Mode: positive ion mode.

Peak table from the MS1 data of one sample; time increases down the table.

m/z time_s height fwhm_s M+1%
374.289 870 1.5e1 4 -
271.085 870 7.1e1 5 -
518.451 870 1.6e1 5 -
165.992 870 1.6e1 5 -
966.444 871 5.9e1 8 -
1021.380 871 4.5e1 3 -
291.594 871 2.4e1 7 -
483.240 871 8.1e1 7 26
302.964 871 4.5e1 5 -
492.418 871 1.8e1 4 -
511.681 871 1.6e1 7 -
987.432 872 5.6e1 10 -
243.878 872 4.3e1 12 -
965.453 872 8.1e1 11 -
502.185 872 3.3e1 5 -
521.189 872 1.6e1 3 -
580.552 872 1.5e1 4 -
291.097 873 1.6e1 9 -
620.566 873 1.4e1 4 -
679.356 873 1.4e1 5 -
290.599 873 4.8e1 12 -
1023.359 873 3.5e1 6 -
641.073 873 2.6e1 8 -
142.988 873 1.6e1 4 -
511.188 874 2.8e1 4 61
269.090 874 1.7e1 5 -
417.207 874 1.7e1 5 -
639.082 874 3.7e1 7 -
1021.358 874 3.7e1 6 -
480.399 874 1.7e1 4 -
578.516 874 1.5e1 4 -
143.960 875 5.6e1 13 -
182.965 875 3.0e1 4 -
145.954 875 2.9e1 11 -
518.430 875 1.5e1 6 -
158.966 875 1.4e1 3 -
917.438 875 1.4e1 7 -
312.250 876 4.9e1 5 -
522.471 876 2.1e1 4 -
186.976 876 3.4e1 12 -
449.227 877 5.8e1 13 -
101.074 877 2.7e1 19 -
337.261 877 2.5e1 20 -
536.478 877 1.5e1 5 -
165.987 877 1.5e1 5 -
257.261 877 5.4e1 4 -
542.153 877 4.1e1 8 -
610.569 877 1.5e1 5 -
352.300 878 2.1e1 4 -
158.960 878 1.4e1 4 -
508.445 879 2.0e1 4 -
142.992 879 1.9e1 4 -
184.984 879 6.3e1 5 -
639.271 879 5.6e1 4 -
668.306 879 2.6e1 4 -
1025.378 879 2.4e1 7 -
682.307 880 5.8e1 4 -
636.253 880 4.0e1 4 -
738.309 880 3.8e1 5 -
284.896 880 2.0e1 4 -
337.254 880 2.0e1 5 -
537.152 880 1.6e1 4 -
606.546 880 1.4e1 9 -
967.461 880 4.4e1 9 -
989.444 880 3.0e1 6 -
599.359 881 2.8e1 4 -
1023.376 881 2.4e1 3 -
618.532 881 1.5e1 4 -
617.369 881 4.2e1 3 -
600.380 881 2.8e1 5 -
616.355 881 1.9e1 3 -
594.545 881 1.8e1 6 -
568.533 881 1.8e1 4 -
497.277 882 4.2e1 9 -
811.305 882 2.6e1 9 -
290.601 882 2.0e1 7 -
550.485 882 2.0e1 7 -
754.420 882 1.7e1 5 -
625.781 883 1.8e1 3 -
498.459 883 1.7e1 3 -
620.565 883 1.6e1 10 -
582.549 883 1.9e1 3 -
967.468 884 2.9e1 4 -
245.869 884 2.4e1 4 -
449.235 884 7.8e1 2 -
140.997 885 4.6e1 23 -
291.602 885 3.6e1 10 -
606.558 885 2.4e1 6 -
545.156 885 2.0e1 7 -
508.234 885 6.6e1 4 -
606.541 885 2.5e1 3 -
315.261 885 2.2e1 5 -
673.383 886 5.5e1 8 -
384.172 886 1.7e1 5 -
571.429 886 1.7e1 3 -
513.215 886 1.6e1 3 -
182.960 886 3.7e1 6 -
113.015 886 3.2e1 5 -
991.438 886 2.8e1 4 -
625.283 886 2.7e1 5 -
383.165 886 2.7e1 4 -
576.501 886 2.2e1 8 -
636.593 886 1.8e1 4 -
100.017 886 1.7e1 9 -
595.561 886 1.7e1 5 -
743.370 887 3.9e1 5 -
674.369 887 3.0e1 3 -
292.596 887 1.5e1 6 -
727.412 887 3.4e1 4 -
507.451 887 1.7e1 5 -
141.985 888 5.0e1 25 -
354.321 888 2.7e1 5 -
767.388 888 2.9e1 6 -
578.507 888 2.4e1 3 -
580.550 888 2.3e1 8 -
692.398 888 1.8e1 5 -
144.988 888 1.7e1 5 -
630.541 888 1.4e1 4 -
532.460 889 2.2e1 4 -
648.598 889 1.8e1 3 -
602.527 889 1.6e1 5 -
158.969 889 1.5e1 5 -
243.879 889 6.0e1 6 -
1025.386 889 4.4e1 3 -
315.268 889 3.9e1 6 -
509.242 889 3.1e1 6 -
239.231 889 3.0e1 10 -
610.575 889 2.7e1 7 -
538.169 889 2.3e1 4 -
540.502 889 2.2e1 5 -
621.559 889 1.8e1 10 -
544.170 890 3.2e1 3 -
534.467 890 2.6e1 10 -
713.151 890 2.2e1 5 -
523.468 890 1.5e1 4 -
450.241 890 3.5e1 16 -
417.216 890 1.9e1 6 -
574.478 890 1.8e1 5 -
609.144 890 1.6e1 3 -
581.164 890 1.6e1 5 -
513.203 891 2.5e1 10 -
1026.393 891 2.4e1 5 -
971.484 891 1.7e1 6 -
641.079 891 3.3e1 7 -
522.468 891 2.7e1 5 -
606.542 891 2.6e1 5 -
576.506 891 2.3e1 8 -
622.584 891 2.1e1 4 -
560.467 891 2.0e1 3 -
512.479 891 1.8e1 7 -
466.225 891 1.6e1 4 -
470.442 891 1.6e1 4 -
542.164 892 7.3e1 11 -
1025.396 892 3.7e1 10 65
142.987 892 2.9e1 6 -
284.896 892 2.9e1 5 -
506.432 892 2.7e1 8 -
596.571 892 2.3e1 5 -
686.104 892 2.0e1 3 -
343.988 892 1.6e1 6 -
580.170 892 3.6e1 4 -
582.196 892 3.4e1 8 -
609.154 892 2.4e1 7 -
970.484 893 4.3e1 19 -
641.090 893 3.7e1 5 -
634.577 893 2.2e1 4 -
689.076 893 2.2e1 8 -
558.461 893 2.0e1 4 -
565.527 893 1.7e1 4 -
648.596 893 3.0e1 7 -
540.155 893 2.9e1 6 -
579.517 893 1.9e1 6 -
292.601 893 1.7e1 7 -
241.875 893 1.5e1 7 -
291.606 894 3.5e1 4 -
687.090 894 3.2e1 6 -
505.213 894 3.8e1 10 -
510.470 894 3.6e1 10 -
604.533 894 3.2e1 6 -
494.430 894 2.6e1 5 -
520.446 896 2.5e1 5 -
607.542 896 2.0e1 3 -
551.507 896 1.8e1 6 -
586.487 896 1.6e1 7 -
117.966 896 1.6e1 4 -
641.077 896 3.6e1 11 -
684.093 896 3.0e1 4 -
588.506 896 2.0e1 4 -
600.354 896 1.9e1 3 -
649.587 896 1.8e1 7 -
561.476 896 1.7e1 3 -
969.471 897 7.0e1 5 -
304.960 897 4.4e1 5 -
522.475 897 3.4e1 6 -
545.157 897 2.2e1 4 -
993.443 897 2.0e1 9 -
670.571 897 1.6e1 4 -
992.461 897 3.9e1 11 -
486.257 897 3.8e1 14 -
284.897 897 3.7e1 3 -
